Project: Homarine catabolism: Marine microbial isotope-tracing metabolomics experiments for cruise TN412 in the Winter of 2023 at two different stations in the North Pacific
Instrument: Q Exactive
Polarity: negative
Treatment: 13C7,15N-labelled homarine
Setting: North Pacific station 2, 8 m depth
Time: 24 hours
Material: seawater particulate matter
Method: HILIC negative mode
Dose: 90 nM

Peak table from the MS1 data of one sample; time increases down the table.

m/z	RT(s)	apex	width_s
140.965	731	3.4e5	55
61.017	731	2.7e5	7
222.915	731	8.6e4	45
256.911	731	6.8e4	16
245.914	731	4.9e4	7
180.958	732	2.5e5	75
91.021	732	1.7e5	73
341.109	732	1.4e5	11
238.949	732	1.2e5	50
246.930	732	1.2e5	56
182.955	733	5.5e4	6
116.927	736	4.4e5	52
256.947	737	6.0e4	32
214.933	737	5.6e4	49
61.001	738	2.6e5	6
85.003	738	4.6e4	5
206.952	740	5.7e4	34
346.056	741	1.1e5	16
143.107	741	1.1e5	120
219.088	741	5.1e4	18
99.925	741	4.6e4	11
107.024	742	5.0e5	5
112.039	742	1.0e5	12
65.997	743	5.5e5	15
93.008	743	4.9e5	7
76.987	743	4.1e5	6
111.055	743	4.1e5	25
97.040	743	3.2e5	41
120.019	743	2.0e5	7
123.019	743	1.6e5	6
94.004	743	1.6e5	7
146.054	743	1.3e5	5
94.040	743	1.2e5	6
213.089	743	1.2e5	32
159.031	743	1.1e5	5
255.100	743	8.5e4	7
201.089	743	8.5e4	19
104.034	743	7.4e4	10
96.044	743	6.9e4	22
232.084	743	6.5e4	11
64.005	743	6.2e4	9
96.019	743	5.9e4	9
172.070	743	5.8e4	11
80.024	743	5.4e4	11
215.094	743	5.3e4	4
197.083	743	5.3e4	4
215.069	743	4.6e4	38
122.043	743	4.6e4	7
110.035	744	5.4e5	7
108.019	744	4.3e5	17
117.020	744	1.8e5	9
164.046	744	1.5e5	7
228.089	744	1.4e5	8
176.057	744	9.5e4	11
241.084	744	8.0e4	11
119.048	744	6.6e4	4
103.029	744	5.7e4	19
160.087	744	4.9e4	13
141.066	744	4.8e4	4
123.030	745	7.4e4	11
100.003	745	7.2e4	29
226.073	745	6.8e4	12
61.027	746	8.4e4	15
214.081	747	1.0e5	32
123.067	747	7.4e4	17
61.018	747	3.0e5	13
211.912	747	5.2e4	14
74.024	748	3.2e5	34
190.974	748	7.4e4	31
61.036	748	7.2e4	23
68.024	748	4.6e4	7
115.014	749	9.5e4	18
137.071	749	6.2e4	14
93.019	749	6.1e4	17
190.081	749	5.9e4	12
197.083	749	5.8e4	9
126.019	749	5.6e4	5
115.050	749	5.3e4	15
186.067	749	5.1e4	6
168.077	749	4.9e4	14
61.011	749	4.7e4	7
174.889	749	4.6e4	6
214.048	750	2.4e5	10
190.062	750	5.1e4	14
109.051	750	5.0e4	12
92.032	751	1.7e5	7
232.084	751	8.1e4	6
108.044	751	7.2e4	14
149.082	751	7.1e4	5
132.039	751	6.7e4	20
119.043	751	6.2e4	6
108.032	751	6.2e4	12
64.018	751	5.8e4	10
112.051	751	5.3e4	5
124.014	751	5.1e4	15
129.045	751	4.8e4	6
272.054	754	5.6e4	7
291.990	754	4.8e4	10
61.027	756	6.2e4	23
208.020	757	6.0e4	13
244.016	757	5.7e4	11
61.001	758	4.4e5	73
150.052	758	8.9e4	8
188.023	758	5.5e4	7
147.042	759	5.0e5	9
151.062	759	4.5e5	10
168.027	759	3.6e5	10
186.025	759	3.2e5	11
149.055	759	1.8e5	12
226.018	759	9.4e4	15
152.059	760	3.9e5	9
150.058	760	1.0e5	9
202.003	760	9.6e4	11
103.052	760	7.9e4	7
151.056	760	7.6e4	7
106.068	760	7.5e4	14
107.065	760	5.5e4	10
237.124	761	5.1e4	73
194.996	761	5.5e4	7
61.002	762	1.7e5	4
72.992	762	7.1e4	6
141.066	762	6.0e4	9
93.020	762	4.8e4	24
76.987	763	4.4e5	5
71.013	763	6.9e4	56
96.969	764	3.4e5	44
160.062	764	1.6e5	27
230.105	764	1.2e5	17
205.073	764	1.1e5	16
117.928	764	8.8e4	114
141.020	764	6.7e4	11
224.094	764	6.6e4	12
219.089	764	5.8e4	17
112.051	764	5.7e4	24
108.032	764	5.4e4	23
174.041	764	5.2e4	16
149.071	764	5.1e4	10
212.236	764	4.9e4	10
220.084	764	4.7e4	15
123.038	764	4.6e4	16
80.964	765	4.9e5	61
121.028	765	7.9e4	5
181.014	765	6.5e4	11
134.894	766	4.6e4	30
210.059	767	8.3e4	25
339.025	767	7.9e4	7
211.912	767	4.6e4	7
116.034	768	7.2e4	9
182.057	768	5.0e4	12
111.055	769	4.3e5	13
93.033	769	2.3e5	69
94.040	769	1.2e5	15
95.060	769	1.1e5	19
135.019	769	8.3e4	48
96.032	769	4.6e4	6
95.024	770	5.5e5	22
107.024	770	5.3e5	19
108.019	770	4.6e5	18
121.040	770	3.9e5	19
189.078	770	3.5e5	9
187.062	770	3.2e5	13
96.056	770	3.1e5	19
138.066	770	3.0e5	24
119.024	770	3.0e5	19
173.083	770	3.0e5	19
161.046	770	2.6e5	14
108.056	770	2.1e5	19
190.073	770	2.1e5	22
117.020	770	1.6e5	6
115.029	770	1.6e5	6
185.083	770	1.6e5	19
147.030	770	1.3e5	13
188.057	770	1.2e5	18
213.089	770	1.2e5	16
178.062	770	1.1e5	21
239.105	770	1.0e5	8
151.050	770	9.3e4	20
176.046	770	8.8e4	21
241.084	770	8.5e4	21
237.089	770	8.3e4	11
97.003	770	8.1e4	26
149.035	770	7.6e4	29
165.041	770	7.2e4	21
124.014	770	6.7e4	9
218.105	770	6.4e4	23
119.048	770	6.3e4	30
182.047	770	6.1e4	10
103.029	770	5.3e4	47
188.082	770	5.2e4	8
179.093	770	4.8e4	8
147.067	771	5.6e5	19
162.067	771	5.4e5	17
186.078	771	5.4e5	13
93.008	771	5.3e5	13
175.062	771	4.5e5	19
116.024	771	4.1e5	13
146.071	771	3.8e5	13
144.056	771	3.6e5	13
89.013	771	3.5e5	13
149.046	771	3.3e5	14
